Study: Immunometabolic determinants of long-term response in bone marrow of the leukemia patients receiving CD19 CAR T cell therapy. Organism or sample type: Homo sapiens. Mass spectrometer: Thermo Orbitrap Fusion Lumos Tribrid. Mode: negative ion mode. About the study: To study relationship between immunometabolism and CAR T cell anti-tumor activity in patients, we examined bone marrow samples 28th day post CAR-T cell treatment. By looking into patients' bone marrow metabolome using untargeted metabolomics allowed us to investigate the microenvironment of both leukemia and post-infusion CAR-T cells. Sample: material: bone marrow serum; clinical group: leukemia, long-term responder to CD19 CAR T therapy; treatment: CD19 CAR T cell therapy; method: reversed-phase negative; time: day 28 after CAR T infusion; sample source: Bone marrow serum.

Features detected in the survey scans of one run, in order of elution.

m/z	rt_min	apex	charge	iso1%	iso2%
986.3272	0.91	2.7e5	-	-	-
703.8425	0.91	2.6e5	-	-	-
818.7863	0.91	2.5e5	-	-	-
1058.7920	0.91	2.4e5	-	-	-
761.8392	0.91	2.2e5	-	-	-
718.3558	0.91	2.1e5	-	-	-
736.8280	0.91	1.7e5	-	-	-
815.8573	0.92	1.2e6	2	54	-
849.8511	0.92	1.2e6	2	54	-
713.8764	0.92	1.1e6	-	-	-
789.8510	0.92	9.4e5	-	-	-
917.8385	0.92	8.4e5	2	62	-
959.8196	0.92	5.4e5	-	-	-
985.8253	0.92	5.1e5	-	-	-
993.8134	0.92	4.6e5	-	-	-
1053.8131	0.92	4.5e5	-	-	-
714.3779	0.92	4.5e5	-	-	-
952.3336	0.92	3.8e5	2	73	-
790.3526	0.92	3.3e5	-	-	-
752.3495	0.92	2.8e5	-	-	-
797.8387	0.92	2.8e5	-	-	-
956.3119	0.92	2.8e5	-	-	-
705.8257	0.92	1.8e5	-	-	-
823.8452	0.93	1.0e6	1	27	-
951.8321	0.93	9.5e5	1	29	-
891.8322	0.93	7.7e5	-	-	-
721.8641	0.93	7.2e5	-	-	-
925.8256	0.93	5.9e5	1	60	-
782.3647	0.93	5.2e5	2	71	-
748.3708	0.93	4.8e5	-	-	-
1027.8078	0.93	4.7e5	-	-	-
884.3460	0.93	4.5e5	2	74	-
1061.8007	0.93	4.2e5	1	68	-
960.9478	0.93	4.2e5	-	-	-
824.3466	0.93	3.8e5	2	75	-
892.3338	0.93	3.6e5	-	-	-
1121.8004	0.93	3.4e5	-	-	-
831.8320	0.93	3.1e5	-	-	-
729.8513	0.93	3.1e5	-	-	-
926.3281	0.93	3.0e5	2	117	-
645.8890	0.93	2.9e5	-	-	-
933.8126	0.93	2.8e5	-	-	-
763.8444	0.93	2.7e5	-	-	-
805.8232	0.93	2.6e5	-	-	-
722.3650	0.93	2.6e5	-	-	-
960.3210	0.93	2.6e5	-	-	-
754.8520	0.93	2.5e5	-	-	-
922.3184	0.93	2.5e5	-	-	-
734.8287	0.93	2.4e5	-	-	-
883.8445	0.94	1.1e6	-	-	-
755.8577	0.94	9.6e5	-	-	-
1019.8196	0.94	7.9e5	-	-	-
687.8708	0.94	7.2e5	-	-	-
813.8547	0.94	4.2e5	-	-	-
858.3402	0.94	3.7e5	-	-	-
899.8192	0.94	2.8e5	-	-	-
737.8360	0.94	2.7e5	-	-	-
826.8169	0.94	2.4e5	-	-	-
915.8365	0.94	2.0e5	-	-	-
829.8271	0.94	1.8e5	-	-	-
588.8422	0.95	4.5e5	-	-	-
779.8617	0.95	3.8e5	-	-	-
994.8124	0.95	3.6e5	-	-	-
733.9217	0.95	3.2e5	-	-	-
865.8255	0.95	3.0e5	-	-	-
157.0119	0.95	2.8e5	-	-	-
1005.8706	0.95	2.7e5	-	-	-
1095.7948	0.95	2.7e5	-	-	-
847.8497	0.95	2.6e5	-	-	-
768.8581	0.95	2.5e5	-	-	-
382.9200	0.95	2.4e5	-	-	-
677.8802	0.95	2.4e5	-	-	-
1070.4691	0.96	8.3e5	-	-	-
314.9327	0.96	7.2e5	-	-	-
674.9828	0.96	6.7e5	-	-	-
606.9955	0.96	6.1e5	-	-	-
726.3776	0.96	6.0e5	-	-	-
869.8956	0.96	5.4e5	-	-	-
1183.4474	0.96	5.3e5	-	-	-
1175.7793	0.96	4.8e5	-	-	-
246.9449	0.96	4.7e5	-	-	-
951.4974	0.96	4.6e5	-	-	-
802.3495	0.96	4.4e5	-	-	-
903.8895	0.96	4.3e5	-	-	-
656.8201	0.96	4.1e5	-	-	-
801.9100	0.96	3.9e5	-	-	-
1223.7814	0.96	3.8e5	-	-	-
1028.9359	0.96	3.8e5	-	-	-
654.8709	0.96	3.7e5	-	-	-
1303.2685	0.96	3.7e5	-	-	-
450.9078	0.96	3.6e5	-	-	-
946.9325	0.96	3.4e5	-	-	-
417.0485	0.96	3.3e5	-	-	-
1046.8735	0.96	3.2e5	-	-	-
1032.3224	0.96	2.8e5	-	-	-
428.9619	0.96	1.7e5	-	-	-
824.9734	0.97	9.8e5	-	-	-
1206.1105	0.97	5.8e5	-	-	-
742.9705	0.97	5.8e5	-	-	-
1093.1315	0.97	5.5e5	3	100	-
1052.7981	0.97	5.3e5	-	-	-
1133.1324	0.97	4.8e5	-	-	-
1269.2738	0.97	4.3e5	-	-	-
790.8476	0.97	3.9e5	-	-	-
1228.7721	0.97	3.8e5	-	-	-
972.3180	0.97	3.5e5	-	-	-
978.8862	0.97	3.5e5	-	-	-
1206.4432	0.97	3.5e5	-	-	-
711.8741	0.97	3.5e5	-	-	-
1048.1400	0.97	3.4e5	-	-	-
1243.2666	0.97	3.2e5	2	124	-
1002.8109	0.97	3.1e5	-	-	-
949.8291	0.97	2.0e5	-	-	-
1047.4727	0.98	1.1e6	-	-	-
688.9985	0.98	1.0e6	-	-	-
1115.4599	0.98	9.6e5	-	-	-
842.9103	0.98	8.0e5	-	-	-
974.1604	0.98	7.9e5	-	-	-
1138.1219	0.98	7.7e5	3	119	-
892.9606	0.98	7.3e5	-	-	-
877.3234	0.98	6.9e5	-	-	-
843.3298	0.98	6.7e5	-	-	-
1155.4601	0.98	6.3e5	-	-	-
910.8977	0.98	5.9e5	-	-	-
1110.4698	0.98	5.9e5	-	-	-
586.8822	0.98	5.1e5	-	-	-
810.9580	0.98	4.9e5	-	-	-
1070.8023	0.98	4.7e5	-	-	-
1088.1414	0.98	4.6e5	-	-	-
1143.4475	0.98	4.4e5	-	-	-
103.2046	0.98	4.0e5	-	-	-
722.8592	0.98	4.0e5	-	-	-
745.8675	0.98	3.9e5	-	-	-
1183.7745	0.98	3.8e5	-	-	-
518.8948	0.98	3.6e5	-	-	-
1020.1542	0.98	3.5e5	-	-	-
1110.8030	0.98	3.5e5	-	-	-
1115.2786	0.98	2.9e5	-	-	-
1039.8640	0.98	2.4e5	-	-	-
1216.7588	0.99	1.2e6	-	-	-
623.3938	0.99	1.2e6	-	-	-
1070.1343	0.99	1.2e6	-	-	-
1042.1475	0.99	1.2e6	-	-	-
706.8537	0.99	1.1e6	1	30	-
1110.1345	0.99	1.1e6	-	-	-
1046.7905	0.99	1.0e6	1	79	-
1042.4826	0.99	1.0e6	-	-	-
1167.2925	0.99	1.0e6	-	-	-
621.0110	0.99	1.0e6	-	-	-
756.9859	0.99	9.8e5	-	-	-
1302.7658	0.99	9.4e5	-	-	-
1002.1473	0.99	9.1e5	-	-	-
1024.8100	0.99	8.7e5	-	-	-
1114.7781	0.99	8.6e5	-	-	-
1065.1444	0.99	8.5e5	-	-	-
1276.7595	0.99	8.4e5	-	-	-
1160.7854	0.99	8.1e5	-	-	-
979.4856	0.99	8.0e5	-	-	-
1336.7591	0.99	8.0e5	-	-	-
1141.2870	0.99	7.7e5	-	-	-
553.0232	0.99	7.5e5	-	-	-
809.3367	0.99	7.4e5	-	-	-
1175.2803	0.99	7.0e5	-	-	-
1107.2924	0.99	6.9e5	-	-	-
1201.2853	0.99	6.8e5	2	138	-
1098.1218	0.99	6.5e5	-	-	-
850.8978	0.99	6.4e5	-	-	-
775.3430	0.99	6.2e5	2	66	-
485.0356	0.99	6.1e5	-	-	-
1042.8161	0.99	5.8e5	-	-	-
1235.2807	0.99	5.6e5	-	-	-
1065.4786	0.99	5.3e5	3	297	-
1047.2926	0.99	5.1e5	2	160	-
979.8103	0.99	5.1e5	-	-	-
1209.2742	0.99	4.8e5	2	99	-
997.4918	0.99	4.7e5	-	-	-
1404.7466	0.99	4.5e5	-	-	-
1007.4729	0.99	3.9e5	-	-	-
1211.4340	0.99	3.9e5	-	-	-
1251.7642	0.99	3.8e5	-	-	-
1156.1278	0.99	3.8e5	-	-	-
494.9115	0.99	3.7e5	-	-	-
816.9042	0.99	3.7e5	-	-	-
1081.2867	0.99	3.5e5	2	132	-
1337.2604	0.99	3.5e5	-	-	-
1284.7466	0.99	3.5e5	-	-	-
1211.7657	0.99	3.1e5	-	-	-
1040.3055	0.99	2.6e5	-	-	-
620.8471	1.00	1.1e6	-	-	-
264.9343	1.00	9.8e5	-	-	-
552.8585	1.00	7.1e5	-	-	-
336.7886	1.03	1.2e6	-	-	-
131.0463	1.03	1.0e6	-	-	-
338.7854	1.03	8.3e5	-	-	-
183.9631	1.04	9.6e5	-	-	-
132.9004	1.04	6.7e5	-	-	-
137.8920	1.04	5.1e5	-	-	-
255.8224	1.04	3.9e5	-	-	-
257.8193	1.04	3.4e5	-	-	-
285.9425	1.05	1.1e6	-	-	-
